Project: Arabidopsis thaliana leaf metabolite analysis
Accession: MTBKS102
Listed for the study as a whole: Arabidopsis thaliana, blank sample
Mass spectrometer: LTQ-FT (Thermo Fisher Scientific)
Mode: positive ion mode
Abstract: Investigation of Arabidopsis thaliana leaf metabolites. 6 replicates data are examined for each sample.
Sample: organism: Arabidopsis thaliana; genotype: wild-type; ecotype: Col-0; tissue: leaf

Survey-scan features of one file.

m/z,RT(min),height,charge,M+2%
891.472,44.34,6.5e4,1,-
235.181,44.37,1.9e5,1,-
863.477,44.60,5.2e4,1,-
845.465,44.63,2.2e5,1,-
840.510,44.65,8.4e4,1,-
873.461,44.66,6.4e4,-,-
833.466,44.68,4.8e4,1,-
729.382,44.69,6.8e4,1,-
235.181,44.74,1.8e5,-,-
308.001,44.74,1.3e5,-,-
235.181,44.77,1.7e5,-,-
376.038,44.80,1.3e5,-,-
309.998,44.84,1.5e5,-,-
235.180,44.86,2.1e5,-,-
1253.531,44.93,7.4e4,-,-
235.181,44.96,2.0e5,-,-
859.482,44.96,8.1e4,-,-
235.181,45.14,1.7e5,-,-
833.466,45.22,4.9e4,1,-
235.180,45.25,2.1e5,-,-
308.001,45.27,1.4e5,-,-
235.181,45.28,1.5e5,-,-
1254.534,45.29,5.4e4,-,-
309.998,45.31,1.5e5,-,-
810.500,45.34,9.9e4,1,-
815.455,45.37,2.4e5,1,-
235.181,45.37,1.8e5,1,-
308.001,45.45,1.1e5,-,-
840.510,45.49,7.9e4,1,-
845.465,45.51,2.4e5,1,12
873.461,45.52,7.1e4,1,-
609.281,45.64,4.2e5,-,-
308.002,45.69,9.6e4,-,-
235.181,45.76,2.0e5,1,-
311.995,45.76,4.8e4,-,-
309.999,45.88,9.8e4,-,-
891.508,45.88,5.6e4,-,-
847.482,45.88,5.0e4,-,-
833.466,45.93,1.4e5,1,-
810.500,45.94,8.3e4,1,-
815.455,45.96,4.1e5,1,12
875.513,45.96,6.6e4,-,-
877.492,45.99,1.1e5,1,-
933.483,46.08,7.0e4,1,-
789.403,46.12,6.3e4,1,-
309.998,46.15,1.4e5,-,-
308.001,46.17,1.3e5,-,-
905.487,46.18,2.7e5,1,15
235.181,46.18,1.6e5,1,-
919.503,46.18,5.8e4,-,-
309.999,46.23,1.1e5,-,-
878.496,46.26,5.0e4,-,-
378.036,46.29,8.0e4,-,-
235.181,46.35,1.8e5,-,-
961.586,46.46,6.7e4,-,-
875.477,46.47,4.8e4,1,-
833.466,46.47,4.6e4,-,-
891.508,46.55,7.5e4,1,-
848.485,46.56,4.8e4,-,-
877.492,46.58,1.9e5,1,-
235.181,46.58,1.8e5,1,-
901.492,46.64,8.4e4,-,-
831.429,46.65,5.1e4,-,-
933.482,46.65,4.8e4,-,-
815.455,46.70,6.2e5,1,11
810.500,46.70,7.0e4,1,-
308.001,46.73,1.1e5,-,-
906.491,46.77,9.6e4,-,-
956.631,46.77,5.1e4,-,-
873.497,46.79,2.3e5,1,18
235.181,46.79,2.0e5,-,-
875.477,46.79,1.8e5,1,-
308.001,46.86,1.6e5,-,-
843.450,46.86,6.4e4,1,-
757.413,46.89,1.6e5,1,-
810.916,46.91,5.7e4,-,-
235.181,46.97,2.1e5,1,-
308.002,47.01,1.1e5,-,-
376.039,47.06,7.0e4,-,-
815.455,47.09,7.7e5,1,12
810.499,47.09,7.3e4,1,-
831.429,47.10,6.0e4,1,-
308.002,47.15,8.7e4,-,-
845.466,47.19,5.2e4,1,-
813.439,47.26,5.6e4,1,-
235.181,47.27,1.9e5,1,-
847.482,47.27,1.6e5,1,14
876.480,47.28,7.9e4,-,-
875.477,47.33,1.7e5,-,-
877.493,47.33,1.2e5,1,19
309.999,47.38,8.3e4,-,-
308.001,47.44,1.2e5,-,-
235.181,47.45,2.0e5,1,-
610.284,47.45,1.5e5,-,-
308.001,47.47,1.5e5,-,-
843.486,47.51,1.7e5,1,-
309.998,47.51,1.2e5,-,-
235.181,47.54,1.9e5,-,-
847.482,47.56,1.5e5,1,-
309.998,47.69,1.1e5,-,-
235.181,47.71,2.0e5,-,-
815.455,47.75,2.0e5,1,11
875.476,47.75,1.3e5,1,-
905.523,47.83,5.2e4,-,-
813.438,47.84,6.2e4,-,-
309.999,47.87,1.0e5,-,-
1140.656,47.89,4.7e4,-,-
1198.143,47.93,4.7e4,-,-
798.421,47.96,8.4e4,1,-
1181.664,47.99,1.5e5,2,-
1383.737,47.99,1.0e5,1,31
1152.489,47.99,5.6e4,1,-
1150.494,47.99,5.5e4,-,-
795.439,47.99,5.0e4,-,-
798.448,48.01,1.5e6,1,-
794.937,48.01,1.1e5,-,-
613.410,48.02,5.8e5,1,7
775.463,48.02,3.1e5,1,11
1069.738,48.02,4.8e4,1,-
792.489,48.04,8.4e5,1,11
813.419,48.04,4.8e5,1,10
797.444,48.05,3.2e6,-,-
800.454,48.05,8.0e4,-,-
848.485,48.05,6.5e4,-,-
794.436,48.07,1.0e5,-,-
847.482,48.10,1.2e5,-,-
309.999,48.13,6.0e4,-,-
933.519,48.16,5.6e4,-,-
875.476,48.17,2.7e5,1,-
235.180,48.19,2.1e5,-,-
1124.681,48.20,8.8e5,1,-
937.513,48.29,5.0e4,-,-
235.181,48.37,1.9e5,-,-
844.490,48.40,1.4e5,-,-
843.486,48.44,2.9e5,-,-
235.181,48.53,1.6e5,1,-
831.477,48.55,1.3e5,-,-
311.995,48.55,4.7e4,-,-
845.445,48.60,1.0e5,1,-
824.516,48.60,1.0e5,-,-
235.181,48.61,1.9e5,-,-
309.998,48.67,1.2e5,-,-
829.471,48.70,9.1e5,1,-
903.508,48.70,5.0e4,-,-
825.519,48.72,5.2e4,-,-
857.466,48.78,1.9e5,1,-
235.181,48.82,1.4e5,1,-
799.460,48.97,9.9e4,1,-
235.180,49.00,2.2e5,1,-
309.998,49.08,1.4e5,-,-
831.478,49.09,5.0e4,-,-
235.181,49.12,2.1e5,1,-
824.515,49.14,4.6e4,1,-
235.181,49.17,1.4e5,-,-
857.466,49.20,6.0e5,1,12
309.999,49.23,9.7e4,-,-
843.486,49.24,2.3e5,1,15
873.440,49.24,8.0e4,-,-
852.511,49.24,6.7e4,-,-
861.498,49.33,8.2e4,1,-
235.181,49.40,2.1e5,1,-
378.036,49.40,9.4e4,-,-
308.001,49.50,1.3e5,-,-
829.471,49.56,2.6e5,1,10
903.508,49.56,5.6e4,-,-
857.466,49.58,5.5e5,1,13
873.440,49.58,8.0e4,1,-
852.511,49.61,6.6e4,1,-
235.181,49.76,2.1e5,-,-
311.995,49.76,5.0e4,-,-
235.181,49.85,2.0e5,-,-
309.999,50.00,1.2e5,-,-
235.181,50.04,2.0e5,-,-
308.002,50.07,7.8e4,-,-
843.487,50.07,5.6e4,1,-
309.998,50.21,1.1e5,-,-
235.181,50.23,2.1e5,1,-
889.492,50.23,6.6e4,1,-
308.001,50.32,1.3e5,-,-
829.471,50.35,1.4e5,1,-
309.998,50.39,1.7e5,-,-
378.035,50.41,1.3e5,-,-
1253.530,50.41,6.8e4,-,-
235.181,50.42,2.3e5,-,-
610.284,50.42,1.9e5,-,-
309.998,50.42,1.3e5,-,-
376.038,50.42,1.3e5,-,-
376.040,50.50,7.4e4,-,-
235.181,50.51,2.2e5,1,-
810.916,50.51,7.7e4,-,-
1254.533,50.51,6.3e4,-,-
829.471,50.65,1.1e5,1,-
917.487,50.74,9.7e4,1,-
890.496,50.77,5.3e4,-,-
810.415,50.78,9.7e4,-,-
311.995,50.78,5.7e4,-,-
235.181,50.80,1.9e5,-,-
309.998,50.80,1.7e5,-,-
889.492,50.83,1.1e5,-,-
235.180,50.86,2.1e5,1,-
